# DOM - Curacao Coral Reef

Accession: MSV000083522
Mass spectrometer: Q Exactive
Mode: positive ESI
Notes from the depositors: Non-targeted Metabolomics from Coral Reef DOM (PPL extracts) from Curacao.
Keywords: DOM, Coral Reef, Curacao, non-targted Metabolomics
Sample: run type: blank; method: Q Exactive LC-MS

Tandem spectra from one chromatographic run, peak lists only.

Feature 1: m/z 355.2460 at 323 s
355.2456, 100; 324.3261, 50; 338.3421, 7; 308.9001, 4; 296.2934, 4; 89.0856, 2; 215.0709, 2

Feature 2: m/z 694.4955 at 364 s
495.2655, 100; 439.2028, 62; 551.3267, 40; 607.3896, 37; 663.4507, 33; 383.1401, 33; 327.0779, 12; 356.3049, 3; 109.1285, 3

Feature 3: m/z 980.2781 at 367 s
299.0618, 100; 239.0944, 54; 359.0282, 43; 91.0574, 42; 167.0555, 38; 225.0428, 35; 355.0689, 34; 429.0868, 24; 285.0095, 19; 221.0843, 14

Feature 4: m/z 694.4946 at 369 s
495.2654, 100; 607.3902, 70; 439.2030, 60; 551.3282, 59; 663.4534, 48; 383.1403, 37; 327.0779, 12; 363.1720, 1; 76.9776, 1

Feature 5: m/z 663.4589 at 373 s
495.2653, 100; 439.2029, 57; 551.3279, 56; 383.1404, 35; 607.3900, 32; 327.0777, 23; 663.4529, 7; 149.0958, 7; 167.1065, 5; 131.0853, 4

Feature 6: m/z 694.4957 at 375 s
495.2656, 100; 439.2027, 53; 551.3283, 41; 607.3890, 40; 663.4549, 26; 383.1404, 24; 327.0767, 9; 137.9644, 2; 210.9426, 2; 484.1573, 2

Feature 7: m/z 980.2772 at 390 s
299.0614, 100; 359.0284, 54; 239.0951, 44; 167.0554, 42; 91.0573, 38; 355.0703, 32; 225.0423, 32; 285.0099, 25; 429.0889, 22; 344.9766, 16

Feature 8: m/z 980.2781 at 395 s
299.0617, 100; 239.0946, 60; 359.0280, 55; 167.0555, 52; 91.0574, 43; 355.0697, 40; 225.0429, 35; 429.0880, 29; 285.0105, 22; 149.0452, 21

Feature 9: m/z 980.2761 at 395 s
299.0616, 100; 359.0294, 44; 91.0574, 41; 239.0943, 39; 167.0551, 34; 355.0711, 30; 225.0430, 26; 429.0888, 23; 149.0443, 21; 285.0098, 15

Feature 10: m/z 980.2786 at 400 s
299.0618, 100; 359.0282, 54; 239.0951, 48; 91.0574, 41; 355.0691, 37; 167.0554, 35; 225.0425, 27; 285.0096, 23; 429.0883, 19; 149.0448, 18

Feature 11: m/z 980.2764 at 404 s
299.0619, 100; 359.0283, 53; 239.0950, 47; 91.0574, 41; 355.0701, 39; 225.0428, 36; 167.0552, 35; 285.0104, 25; 429.0906, 23; 149.0451, 21

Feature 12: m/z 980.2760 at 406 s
299.0616, 100; 239.0950, 48; 167.0556, 46; 359.0282, 42; 91.0573, 41; 225.0428, 31; 355.0695, 30; 429.0883, 29; 285.0086, 23; 149.0452, 16

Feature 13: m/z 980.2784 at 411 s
299.0616, 100; 239.0946, 47; 359.0280, 46; 355.0695, 38; 91.0574, 35; 167.0554, 33; 225.0430, 31; 285.0091, 20; 429.0904, 20; 149.0448, 17

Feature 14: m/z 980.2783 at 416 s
299.0617, 100; 359.0284, 50; 239.0948, 47; 91.0574, 44; 167.0553, 43; 225.0431, 36; 355.0693, 34; 285.0098, 21; 429.0883, 18; 149.0442, 16

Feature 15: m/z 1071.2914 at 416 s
237.0791, 100; 299.0621, 33; 238.0800, 27; 91.0573, 24; 239.0949, 23; 359.0289, 21; 355.0697, 19; 167.0556, 16; 225.0426, 13; 285.0086, 12

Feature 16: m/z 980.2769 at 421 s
299.0616, 100; 359.0286, 53; 239.0951, 52; 91.0574, 48; 167.0551, 39; 225.0428, 31; 355.0705, 31; 285.0098, 22; 149.0449, 19; 429.0894, 17

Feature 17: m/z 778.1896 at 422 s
445.0831, 100; 359.0282, 47; 357.0125, 15; 181.0708, 13; 91.0574, 10; 167.0556, 8; 342.9972, 7; 237.0792, 6; 225.0432, 5; 341.0177, 5

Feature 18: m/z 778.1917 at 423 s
445.0838, 100; 359.0285, 47; 357.0118, 14; 91.0573, 10; 181.0713, 9; 163.0606, 7; 341.0194, 7; 167.0555, 6; 342.9975, 5; 107.0522, 5

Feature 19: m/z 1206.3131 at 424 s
91.0574, 100; 355.0701, 94; 359.0286, 72; 299.0614, 71; 285.0097, 67; 356.0699, 36; 357.0668, 33; 167.0553, 29; 429.0906, 27; 360.0298, 24

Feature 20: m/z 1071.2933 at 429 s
237.0796, 100; 299.0628, 35; 238.0796, 29; 239.0953, 23; 167.0553, 22; 355.0700, 21; 91.0574, 17; 225.0427, 15; 359.0295, 15; 300.0622, 11

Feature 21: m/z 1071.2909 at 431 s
237.0795, 100; 299.0620, 29; 91.0573, 24; 355.0702, 23; 238.0806, 23; 167.0558, 19; 181.0711, 17; 239.0955, 12; 359.0284, 12; 225.0432, 11

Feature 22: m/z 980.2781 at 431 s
299.0619, 100; 239.0952, 48; 359.0283, 47; 91.0574, 41; 225.0429, 39; 167.0555, 37; 355.0700, 34; 221.0846, 21; 285.0099, 21; 149.0453, 20

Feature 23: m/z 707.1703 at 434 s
707.1688, 100; 91.0573, 13; 301.0587, 11; 287.0073, 9; 358.0677, 9; 362.0261, 8; 609.3179, 6; 582.0367, 5; 419.4628, 5; 357.0700, 5

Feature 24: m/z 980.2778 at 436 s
299.0616, 100; 359.0281, 56; 239.0953, 50; 91.0574, 44; 167.0552, 44; 225.0428, 39; 355.0695, 34; 429.0892, 25; 285.0089, 22; 149.0452, 21

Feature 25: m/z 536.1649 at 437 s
299.0616, 100; 167.0554, 28; 149.0448, 16; 344.9759, 16; 415.0364, 13; 281.0503, 12; 91.0574, 11; 359.0279, 9; 283.0312, 6; 239.0954, 6

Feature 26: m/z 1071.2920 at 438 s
237.0794, 100; 299.0620, 35; 238.0795, 26; 167.0555, 23; 355.0696, 18; 239.0948, 17; 91.0575, 16; 300.0619, 15; 285.0093, 14; 225.0430, 13

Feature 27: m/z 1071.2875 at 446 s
237.0790, 100; 299.0619, 33; 238.0803, 28; 355.0696, 28; 91.0572, 24; 239.0951, 18; 359.0286, 17; 167.0554, 13; 300.0621, 13; 225.0423, 12

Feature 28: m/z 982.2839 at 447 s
299.0616, 100; 91.0574, 76; 239.0943, 62; 167.0553, 53; 300.0626, 41; 225.0433, 39; 359.0289, 38; 301.0584, 35; 355.0683, 34; 149.0452, 31

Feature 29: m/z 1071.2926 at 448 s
237.0792, 100; 299.0614, 29; 238.0810, 21; 91.0572, 19; 167.0551, 16; 355.0716, 16; 239.0951, 16; 285.0086, 13; 356.0699, 13; 359.0287, 11

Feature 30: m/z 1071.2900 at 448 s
237.0789, 100; 299.0612, 40; 238.0796, 29; 91.0572, 24; 355.0684, 22; 167.0548, 20; 239.0943, 20; 359.0287, 19; 300.0627, 16; 285.0096, 15

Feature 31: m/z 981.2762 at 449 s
299.0617, 100; 239.0946, 56; 359.0288, 56; 91.0573, 52; 167.0551, 51; 225.0430, 44; 300.0622, 42; 355.0685, 32; 360.0289, 29; 285.0096, 24

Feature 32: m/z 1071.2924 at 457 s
237.0792, 100; 299.0617, 39; 238.0797, 28; 355.0696, 27; 91.0573, 24; 239.0946, 18; 167.0551, 17; 225.0431, 14; 356.0708, 13; 359.0297, 12

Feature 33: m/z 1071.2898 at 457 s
237.0792, 100; 299.0614, 47; 238.0796, 27; 355.0692, 25; 91.0572, 25; 239.0949, 19; 167.0552, 17; 225.0426, 16; 300.0609, 12; 356.0703, 12

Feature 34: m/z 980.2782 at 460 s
299.0618, 100; 359.0281, 57; 239.0949, 54; 91.0574, 46; 167.0554, 43; 225.0430, 37; 355.0693, 37; 429.0905, 24; 285.0096, 22; 149.0448, 19

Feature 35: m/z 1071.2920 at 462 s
237.0791, 100; 299.0616, 30; 238.0805, 28; 355.0691, 26; 91.0575, 20; 167.0551, 19; 239.0947, 16; 359.0283, 14; 225.0423, 13; 181.0712, 13

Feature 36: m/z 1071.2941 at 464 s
237.0792, 100; 299.0618, 36; 238.0802, 26; 239.0951, 23; 167.0551, 22; 355.0693, 22; 91.0574, 17; 225.0428, 15; 359.0280, 14; 356.0707, 12

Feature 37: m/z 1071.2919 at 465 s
237.0792, 100; 299.0608, 31; 167.0555, 24; 355.0698, 23; 238.0789, 23; 91.0571, 21; 225.0427, 17; 359.0284, 12; 285.0092, 11; 239.0949, 11

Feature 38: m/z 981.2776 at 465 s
299.0615, 100; 91.0573, 56; 239.0949, 55; 167.0554, 53; 359.0284, 50; 300.0620, 38; 225.0430, 38; 355.0698, 30; 360.0285, 24; 149.0451, 22

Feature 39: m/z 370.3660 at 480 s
370.3661, 100; 118.0861, 58; 325.3294, 38; 324.3247, 4; 128.9935, 2

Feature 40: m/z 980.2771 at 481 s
299.0615, 100; 359.0281, 51; 239.0948, 51; 91.0573, 44; 167.0554, 43; 225.0426, 40; 355.0698, 36; 429.0883, 23; 149.0450, 21; 285.0094, 21

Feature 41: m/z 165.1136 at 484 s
148.0867, 100; 165.1117, 89; 107.0603, 62; 83.0605, 57; 124.0868, 49; 123.0915, 10; 125.0710, 3; 147.0914, 2; 124.1115, 2; 109.0755, 1
